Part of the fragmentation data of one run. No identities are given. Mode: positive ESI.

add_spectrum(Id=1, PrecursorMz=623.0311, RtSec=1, mz=[623.0307, 540.0052, 477.9941, 558.0116, 455.9875, 373.9608, 620.4559, 331.9529, 457.9858, 393.9699, 269.9407, 354.9321, 475.9905, 559.0163, 351.9573, 415.9702, 267.9457, 288.9927, 336.9457, 434.1842, 243.0145, 263.9519, 333.9476, 416.9961, 309.9615, 460.0784, 478.9811, 519.9992, 291.9470, 414.9489, 494.0053, 311.9479, 353.9610, 289.9455, 413.9770, 206.9776], relInt=[100, 66, 44, 41, 17, 15, 14, 13, 13, 13, 13, 12, 12, 12, 11, 11, 10, 10, 9, 9, 9, 9, 9, 9, 8, 8, 8, 8, 7, 7, 7, 6, 6, 6, 6, 6])

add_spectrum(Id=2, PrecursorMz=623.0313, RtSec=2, mz=[540.0084, 623.0320, 558.0157, 477.9886, 475.9962, 331.9535, 332.9512, 393.9716, 415.9767, 541.0056, 456.9967, 227.9235, 349.9680, 269.9376, 452.5457, 413.9799, 493.9958, 519.1183, 249.0164, 289.9423, 540.1242, 167.8538, 270.0029, 394.9793, 126.0060, 559.0237, 478.9947, 455.9928, 290.9299, 416.9761, 373.9654], relInt=[100, 89, 38, 34, 32, 29, 23, 21, 21, 19, 18, 16, 16, 16, 15, 15, 15, 14, 14, 14, 14, 14, 13, 13, 12, 12, 12, 11, 11, 11, 10])

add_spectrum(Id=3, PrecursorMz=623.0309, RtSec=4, mz=[540.0063, 623.0356, 393.9704, 477.9922, 541.0125, 475.9928, 415.9791, 455.9843, 395.9784, 268.9294, 476.9995, 289.9454, 540.1108, 558.0171, 435.9881, 266.9333, 331.9514, 457.9883, 559.0212, 618.3388, 80.9489, 269.9735, 362.4117, 416.9686, 478.0826, 202.9753, 243.2068, 248.9788, 603.0316, 353.9536, 292.9369, 306.9487, 333.9432, 479.0056, 310.9926, 373.9655], relInt=[100, 83, 50, 48, 36, 33, 32, 32, 27, 22, 21, 20, 18, 16, 15, 15, 14, 14, 14, 14, 13, 13, 13, 13, 13, 13, 13, 13, 13, 12, 12, 12, 10, 10, 10, 9])

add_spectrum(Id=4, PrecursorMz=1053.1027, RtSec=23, mz=[922.0092, 923.0183, 220.0359, 208.0475, 828.4396, 114.8954, 132.1068, 927.4077], relInt=[100, 23, 11, 9, 8, 8, 6, 5])

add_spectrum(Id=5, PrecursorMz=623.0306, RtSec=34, mz=[623.0298, 540.0059, 558.0149, 477.9893, 455.9938, 413.9772, 415.9680, 478.9922, 393.9693, 373.9585, 457.9867, 331.9538, 558.0759, 274.9302, 475.9958, 254.9264, 560.0170, 245.9382, 414.9634, 210.0567, 256.9713, 541.0132, 136.9442, 415.0687, 314.0294, 311.0038, 397.8330, 539.0808, 621.3467, 329.9567, 333.0001, 261.9278, 396.0508, 290.9307, 333.9400, 559.0175], relInt=[100, 97, 44, 35, 29, 29, 26, 26, 25, 24, 21, 21, 21, 18, 18, 17, 15, 15, 14, 14, 13, 13, 12, 12, 12, 12, 11, 11, 11, 11, 11, 11, 11, 10, 10, 10])

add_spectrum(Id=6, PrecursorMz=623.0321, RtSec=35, mz=[540.0059, 623.0318, 393.9721, 331.9510, 477.9921, 558.0145, 415.9753, 245.9407, 475.9883, 541.0124, 455.9881, 351.9559, 413.9769, 270.9800, 349.9607, 329.9548, 289.9439, 411.9789, 433.9982, 620.0768, 494.0963, 352.9462, 206.9653, 482.9848, 232.9265, 311.9426, 553.9087, 310.9968, 290.0001, 269.9342, 290.9278, 287.9477, 292.9229, 350.9677, 602.0226], relInt=[100, 98, 72, 56, 47, 36, 24, 24, 23, 23, 21, 20, 19, 16, 15, 15, 15, 13, 13, 13, 13, 12, 12, 12, 11, 11, 11, 11, 10, 10, 9, 8, 8, 8, 8])

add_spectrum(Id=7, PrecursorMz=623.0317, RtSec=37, mz=[623.0346, 540.0038, 558.0168, 477.9901, 393.9745, 413.9799, 541.0022, 247.9291, 352.9479, 373.9614, 475.9911, 415.9682, 102.9723, 291.9479, 351.9678, 424.9434, 333.0745, 329.9561, 414.9816, 457.9818, 457.0018, 265.9403, 349.9595, 559.0237], relInt=[100, 82, 46, 45, 29, 26, 19, 15, 15, 13, 12, 11, 11, 11, 9, 9, 9, 9, 9, 8, 7, 7, 7, 6])

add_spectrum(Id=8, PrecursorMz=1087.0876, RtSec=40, mz=[922.0100, 166.0844, 923.0146, 188.0686, 924.0071, 821.0075, 922.1808, 120.0804, 210.0468, 167.0894], relInt=[100, 35, 21, 8, 8, 7, 7, 7, 7, 5])

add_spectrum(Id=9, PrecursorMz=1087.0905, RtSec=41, mz=[922.0101, 923.0113, 166.0876, 924.0115, 915.5223, 927.3890], relInt=[100, 32, 17, 7, 7, 5])

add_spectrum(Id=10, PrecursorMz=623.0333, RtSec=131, mz=[623.0329, 540.0094, 477.9847, 558.0155, 393.9687, 541.0084, 269.9383, 602.0284, 415.9708, 475.9978, 315.2774, 287.9515, 105.9813, 457.9847, 354.9396, 331.9617, 336.9493, 178.0508, 610.7889, 228.9750, 292.9245, 311.9438, 540.1010, 145.0177, 290.9427, 310.9264, 352.9465, 538.3699, 559.0400, 315.0304, 436.9804, 491.9420, 607.8351, 204.9732, 217.1539, 373.9587], relInt=[100, 55, 37, 32, 18, 15, 14, 13, 13, 13, 10, 10, 10, 10, 9, 9, 9, 8, 8, 8, 8, 8, 8, 7, 7, 7, 7, 7, 7, 7, 7, 7, 7, 7, 7, 7])

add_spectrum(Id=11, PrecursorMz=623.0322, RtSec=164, mz=[623.0309, 540.0069, 475.9985, 558.0120, 477.9932, 393.9662, 413.9788, 456.9928, 459.9979, 331.9755, 332.9623, 417.9818, 387.6656, 287.9544, 413.7820, 361.9844, 491.9425, 186.9661, 415.9756, 243.9391, 189.9624, 267.0356, 309.9776, 292.9228, 333.9482, 554.8828, 559.0198, 479.0003, 539.9445, 131.9611, 256.1595, 437.8373, 481.9414, 86.0582, 541.7150, 396.9464], relInt=[100, 88, 44, 42, 40, 38, 36, 22, 22, 21, 21, 21, 20, 19, 19, 18, 18, 18, 17, 17, 17, 17, 16, 16, 16, 16, 16, 15, 15, 15, 15, 15, 15, 15, 15, 14])

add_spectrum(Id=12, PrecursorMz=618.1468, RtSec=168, mz=[540.0108, 558.0115, 342.0480, 372.0876, 188.0970, 343.1371, 415.9764, 455.9879, 331.9551, 394.0320, 185.9753, 457.9794, 140.0061, 125.9903, 257.9090, 618.1382, 273.1347, 396.0253, 477.9864, 171.0776, 393.9688, 317.1759, 549.0589, 212.0957, 425.1362, 548.1463, 290.9324, 320.9717, 550.2193, 287.1406, 299.0305, 407.1931, 167.0359, 168.9580, 306.9332, 414.0340], relInt=[100, 50, 38, 37, 35, 28, 28, 28, 26, 26, 25, 25, 24, 24, 24, 24, 23, 23, 23, 22, 22, 21, 21, 21, 21, 21, 21, 20, 20, 20, 20, 20, 19, 19, 19, 19])

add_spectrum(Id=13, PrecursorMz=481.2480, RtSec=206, mz=[252.1204, 253.1255, 136.0791, 219.0770, 142.9546, 216.9725, 100.0841, 405.2459, 188.0685, 206.0740, 259.0404, 139.0361, 239.1043, 341.1772, 129.1018, 256.0926, 210.1201, 248.1076, 137.1350, 61.9002, 173.1305, 385.2427, 405.8063, 177.0946, 272.9836, 332.0270, 243.9855, 119.9225, 270.9576, 436.2331, 273.9237, 331.2162, 151.0055, 154.0201, 290.9867, 321.8947], relInt=[100, 30, 17, 15, 14, 14, 14, 14, 14, 14, 14, 13, 13, 13, 12, 12, 12, 12, 12, 12, 11, 11, 11, 11, 10, 10, 10, 10, 10, 10, 9, 9, 9, 9, 9, 9])

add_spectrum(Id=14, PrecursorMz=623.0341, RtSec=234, mz=[623.0316, 540.0045, 477.9963, 229.1608, 183.1478, 475.9936, 278.0781, 352.9718, 393.9679, 125.9885, 357.1143, 138.0981, 227.1349, 270.9576, 414.9633, 601.9979, 335.0729, 248.9161, 273.9138, 311.9420, 558.0209, 199.0999, 319.1828, 464.1595, 167.0719, 390.8815, 460.7739, 476.9909, 241.0879, 303.1385, 284.8848, 313.9589, 391.9748, 226.0879, 248.9811, 250.9210], relInt=[100, 66, 48, 27, 17, 17, 15, 15, 15, 14, 14, 14, 14, 14, 14, 14, 14, 14, 14, 13, 13, 12, 12, 12, 12, 12, 12, 12, 12, 12, 12, 12, 12, 11, 11, 11])

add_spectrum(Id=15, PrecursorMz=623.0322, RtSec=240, mz=[623.0255, 540.0028, 477.9914, 475.9953, 558.0156, 184.9655, 349.9681, 478.9754, 415.9738, 393.9719, 331.9511, 289.9820, 502.2376, 346.9476, 395.9687, 125.9958, 143.1590, 466.7027, 455.9860, 495.3387, 103.0046, 213.1246, 290.9259, 350.2099, 391.9788, 602.0317, 411.9683, 413.9725, 247.9104, 227.8966, 394.9756, 562.4376, 210.9133, 351.0846, 121.0812, 306.9610], relInt=[100, 60, 50, 31, 29, 25, 25, 22, 22, 21, 21, 19, 18, 18, 18, 17, 17, 17, 17, 17, 15, 15, 15, 15, 15, 15, 15, 15, 14, 14, 14, 14, 14, 14, 14, 14])

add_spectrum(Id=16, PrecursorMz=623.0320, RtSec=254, mz=[540.0082, 623.0326, 477.9875, 393.9680, 129.1010, 415.9711, 558.0220, 457.9845, 309.9755, 269.9366, 455.9899, 169.1339, 282.0237, 541.0160, 311.9467, 408.9362, 391.9792, 394.0284, 455.6682, 394.9784, 86.0379, 277.0583, 365.9286, 416.9700, 56.0402, 390.2062, 441.9526, 561.6559, 458.0198, 528.2487, 599.3337, 127.9885, 267.9331, 290.9327, 451.9083, 201.1290], relInt=[100, 87, 36, 35, 26, 23, 21, 19, 19, 18, 17, 17, 17, 17, 17, 16, 15, 15, 15, 15, 15, 15, 15, 15, 14, 14, 14, 14, 14, 13, 13, 13, 13, 13, 13, 13])

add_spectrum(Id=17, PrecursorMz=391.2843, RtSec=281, mz=[149.0247, 150.0275, 352.1171, 86.0950, 200.1588, 299.1405, 191.9429, 263.0582, 107.0482, 238.0481, 84.0799, 146.0538, 137.9743, 95.1005, 131.0048, 189.0211, 266.9153, 282.8853, 307.1143, 286.0469, 219.0681, 226.0189, 304.1083, 347.1772, 132.0867, 122.9322, 212.1333, 95.0675, 287.0295, 121.0287, 130.0884, 183.1532, 258.8676, 296.8928, 225.1113, 317.0626], relInt=[100, 27, 20, 17, 16, 15, 15, 15, 15, 15, 14, 14, 13, 13, 13, 13, 13, 13, 13, 12, 12, 12, 12, 12, 12, 11, 11, 11, 11, 11, 11, 9, 9, 9, 9, 9])

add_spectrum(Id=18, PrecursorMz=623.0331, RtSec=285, mz=[623.0324, 540.0073, 558.0153, 393.9736, 477.9946, 475.9932, 541.0007, 478.9735, 455.9822, 413.9781, 290.9699, 331.9507, 361.2587, 416.9502, 100.9791, 181.9608, 110.0742, 262.8295, 164.9258, 254.9267, 349.9795, 255.3044, 603.0522, 111.0754, 232.1173, 290.9427, 610.9666, 521.1317, 312.9948, 353.9655, 289.9400, 390.0215, 248.9774, 329.9730, 431.9922, 188.9638], relInt=[100, 73, 65, 53, 43, 39, 39, 31, 28, 24, 22, 22, 19, 19, 18, 18, 18, 18, 18, 17, 17, 16, 16, 16, 16, 16, 16, 15, 15, 15, 15, 15, 15, 15, 15, 14])

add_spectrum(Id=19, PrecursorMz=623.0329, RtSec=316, mz=[623.0322, 540.0087, 477.9902, 289.9444, 475.9936, 457.9896, 559.0142, 393.9758, 558.0152, 417.1408, 208.9749, 331.9576, 455.9975, 271.1932, 351.9716, 248.9161, 186.8981, 250.8077, 292.9245, 582.2104, 311.9761, 411.9723, 179.0416, 492.7319, 145.0585, 476.9915, 168.0213, 461.0044, 476.0680, 333.9823, 513.9592, 436.9600, 204.9740, 270.9772, 273.9138, 331.9872], relInt=[100, 80, 50, 31, 28, 27, 24, 22, 19, 19, 19, 18, 18, 18, 18, 18, 17, 16, 16, 16, 15, 15, 15, 15, 15, 14, 14, 14, 14, 14, 14, 13, 13, 13, 13, 13])

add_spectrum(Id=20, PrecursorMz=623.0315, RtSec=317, mz=[623.0355, 540.0065, 477.9872, 558.0152, 393.9747, 269.9341, 455.9884, 353.9510, 166.0816, 475.9914, 515.0277, 274.9214, 206.9653, 285.0761, 280.2702, 495.9361, 208.9633, 531.9416, 207.9502, 589.1715, 331.9474, 549.0775, 125.9925, 330.9268, 333.9423, 486.7535, 163.0318, 270.9838, 394.9755, 373.0391, 478.9907, 541.0143, 559.0174, 254.9352, 569.0333, 265.9679], relInt=[100, 58, 42, 34, 32, 24, 23, 20, 14, 14, 14, 13, 12, 12, 12, 12, 11, 11, 11, 11, 11, 11, 11, 11, 11, 11, 11, 11, 11, 11, 11, 11, 11, 10, 10, 10])

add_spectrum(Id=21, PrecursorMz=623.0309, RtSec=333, mz=[623.0310, 540.0057, 621.4158, 477.9888, 475.9932, 455.9824, 287.9432, 331.9605, 415.9796, 393.9692, 352.9420, 558.0292, 413.9789, 565.1329, 523.9897, 558.3392, 207.7755, 271.9402, 457.9818, 289.2667, 348.1966, 129.1131, 130.9969, 443.9186, 333.9460, 333.7281, 349.6745, 340.0143, 353.9546, 285.3112, 311.9406, 455.9438, 371.9799, 394.0163, 621.2490, 270.9086], relInt=[100, 56, 56, 45, 39, 28, 25, 20, 20, 17, 16, 14, 14, 14, 14, 14, 13, 13, 12, 12, 12, 12, 12, 12, 11, 11, 11, 11, 11, 11, 11, 11, 11, 11, 11, 10])

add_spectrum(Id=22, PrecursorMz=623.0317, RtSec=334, mz=[621.4181, 623.0273, 540.0045, 477.9918, 455.9915, 475.9958, 204.9854, 558.0211, 499.8127, 393.9709, 541.0043, 551.9833, 413.9782, 415.9767, 330.9413, 457.9718, 97.1018, 381.1181, 354.9491, 310.0090, 368.8201, 190.0501, 499.1685, 290.9298, 442.7758, 552.7915, 275.2083, 356.9567, 228.9791, 342.2208, 458.8516, 123.9946, 307.1561, 334.9638, 387.1921, 475.0970], relInt=[100, 70, 60, 52, 33, 33, 32, 23, 20, 20, 19, 18, 18, 18, 17, 17, 16, 16, 16, 15, 15, 15, 15, 15, 15, 14, 14, 14, 14, 14, 14, 14, 14, 14, 14, 14])

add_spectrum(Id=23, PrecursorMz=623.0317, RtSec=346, mz=[540.0075, 623.0321, 282.2835, 558.0189, 477.9897, 396.3005, 266.2859, 457.9756, 393.9782, 371.9652, 333.9499, 541.0140, 475.9962, 530.3112, 354.9243, 531.0622, 291.2244, 284.3083, 318.9665, 358.1786, 620.4039, 155.0878, 444.3318, 467.1671, 287.9518, 360.2545, 306.0043, 353.9554, 619.4200, 269.9346, 292.9434, 373.0625, 444.3713, 125.9897, 274.9382, 283.2835], relInt=[100, 80, 45, 31, 29, 25, 21, 20, 20, 19, 16, 15, 15, 15, 14, 14, 14, 14, 14, 13, 13, 13, 13, 13, 13, 13, 12, 12, 12, 12, 12, 11, 11, 11, 11, 11])

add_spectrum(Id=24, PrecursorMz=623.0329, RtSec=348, mz=[540.0070, 623.0284, 558.0248, 282.2765, 415.9728, 248.9759, 393.9697, 264.2711, 477.9845, 292.9230, 454.2097, 413.9786, 394.9680, 301.2900, 269.9425, 453.1825, 455.9872, 165.9639, 475.9963, 354.0186, 275.7892, 233.9350, 395.9760, 332.9565, 254.9267, 266.2827, 413.2689, 478.9745, 106.0142, 122.9984, 167.0258, 371.9690, 455.0913, 311.2214, 346.1671, 438.1496], relInt=[100, 80, 69, 32, 28, 26, 26, 25, 25, 24, 22, 21, 21, 20, 19, 19, 18, 16, 15, 15, 15, 14, 14, 14, 13, 13, 13, 13, 13, 13, 13, 13, 13, 13, 13, 13])

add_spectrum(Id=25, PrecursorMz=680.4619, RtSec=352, mz=[680.4598, 622.0800, 330.1249, 351.2265, 149.0060, 283.0361, 432.1867, 531.0211, 335.0770, 348.8055, 537.4857, 603.9706, 665.3179, 413.2649, 587.3160, 677.3544, 533.1578, 605.0019, 437.1932, 159.0790, 438.1913, 598.2052, 494.9190, 570.5807, 618.8587, 164.0794, 385.2080, 376.9041, 429.0640, 529.2361, 494.7289, 449.0306, 557.0298, 408.3897, 415.2919], relInt=[100, 23, 21, 21, 20, 20, 19, 18, 18, 18, 18, 18, 17, 17, 17, 17, 16, 16, 15, 14, 14, 14, 14, 13, 13, 12, 12, 11, 10, 10, 10, 9, 9, 9, 9])

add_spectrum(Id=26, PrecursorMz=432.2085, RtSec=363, mz=[133.0665, 111.0439, 262.0339, 95.9592, 134.0658, 79.0554, 64.0566, 332.2588, 129.0590, 99.0447, 341.1660, 124.1229, 119.0878, 95.0830, 58.0338, 153.0618, 353.1996, 105.0673, 259.8760, 151.9816, 151.0836, 192.8886, 153.1799, 203.0999, 164.1123, 107.0729, 300.8481, 321.0179, 209.0294], relInt=[100, 14, 13, 12, 12, 12, 12, 11, 11, 11, 10, 10, 10, 9, 9, 9, 9, 9, 8, 8, 8, 7, 7, 7, 6, 6, 6, 6, 6])

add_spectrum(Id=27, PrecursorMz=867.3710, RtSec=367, mz=[453.1668, 454.1718, 455.1655, 437.1969, 438.2077, 457.1716, 331.1948, 709.0845, 453.9047, 773.3302, 286.9489, 695.8396, 771.0709, 752.2596, 350.3404, 456.1770, 740.9403, 453.7395, 865.1007, 265.1648, 367.2074, 118.0880, 298.1411, 455.2482, 808.0395, 352.0204, 740.9944, 366.9370, 439.3404, 514.9244, 686.1935, 841.0819, 406.1952, 677.0078, 773.2528, 647.2300], relInt=[100, 32, 13, 8, 6, 5, 4, 4, 4, 3, 3, 3, 3, 3, 3, 3, 3, 3, 3, 3, 3, 3, 3, 3, 3, 3, 3, 2, 2, 2, 2, 2, 2, 2, 2, 2])

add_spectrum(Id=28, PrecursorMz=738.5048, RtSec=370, mz=[738.5058, 437.1919, 643.9969, 184.0742, 645.0166, 397.1397, 119.0881, 237.1168, 439.2098, 196.2159, 169.0149, 337.2344, 389.2799, 115.0384, 438.1872, 651.0333, 164.9334, 549.1243, 496.2477, 590.5188, 450.8182, 578.9442, 151.0056, 468.0438, 495.1089, 555.1873, 324.1564, 705.0143, 665.3175, 595.9317, 451.3037, 535.3078, 547.0349, 719.1240, 531.1628, 584.0252], relInt=[100, 67, 36, 33, 32, 29, 27, 27, 26, 24, 23, 23, 22, 21, 21, 21, 21, 21, 20, 20, 19, 19, 18, 18, 18, 18, 18, 18, 17, 17, 15, 15, 15, 15, 15, 15])

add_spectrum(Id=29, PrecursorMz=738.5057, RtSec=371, mz=[437.1928, 438.1978, 738.5110, 184.0729, 643.9961, 642.2885, 439.1904, 537.1031, 164.0132, 735.4800, 487.0917, 115.0320, 673.9441, 147.0622, 425.1120, 645.0017, 659.9653, 438.2432, 272.1863, 385.7543, 477.1360, 342.1585, 117.0878, 199.9903, 321.2355, 440.3952, 536.6241, 450.1602, 552.3060, 659.0107, 732.3545, 164.9820, 276.8400, 324.1347, 496.2509, 502.7372], relInt=[100, 38, 37, 19, 19, 14, 14, 14, 12, 12, 12, 12, 11, 11, 11, 11, 11, 11, 11, 11, 11, 10, 10, 10, 10, 10, 10, 9, 9, 9, 9, 9, 8, 8, 8, 8])

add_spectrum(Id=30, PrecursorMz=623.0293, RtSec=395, mz=[623.0317, 540.0082, 455.9803, 541.0089, 393.9674, 287.9480, 289.9452, 340.2978, 247.9386, 456.0752, 558.0258, 111.1173, 373.9699, 323.2686, 399.2617, 125.9970, 433.9899, 396.9494, 322.2979, 353.1698, 498.2629, 309.9670, 352.9457, 510.2409, 519.0325, 164.0028, 353.7902, 413.2737, 413.9751, 450.1935, 233.0964, 254.9188, 415.9600, 493.2392, 331.9531, 418.7419], relInt=[100, 84, 38, 33, 26, 25, 25, 25, 22, 20, 20, 20, 19, 19, 19, 18, 18, 18, 18, 18, 18, 17, 17, 17, 17, 17, 17, 17, 17, 17, 17, 17, 17, 17, 16, 16])

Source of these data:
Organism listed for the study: Homo sapiens
Acquired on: maXis
Preparation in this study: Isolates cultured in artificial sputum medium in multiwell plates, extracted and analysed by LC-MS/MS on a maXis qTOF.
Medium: artificial sputum medium
Material: culture
Study: CF Strains ASM Media
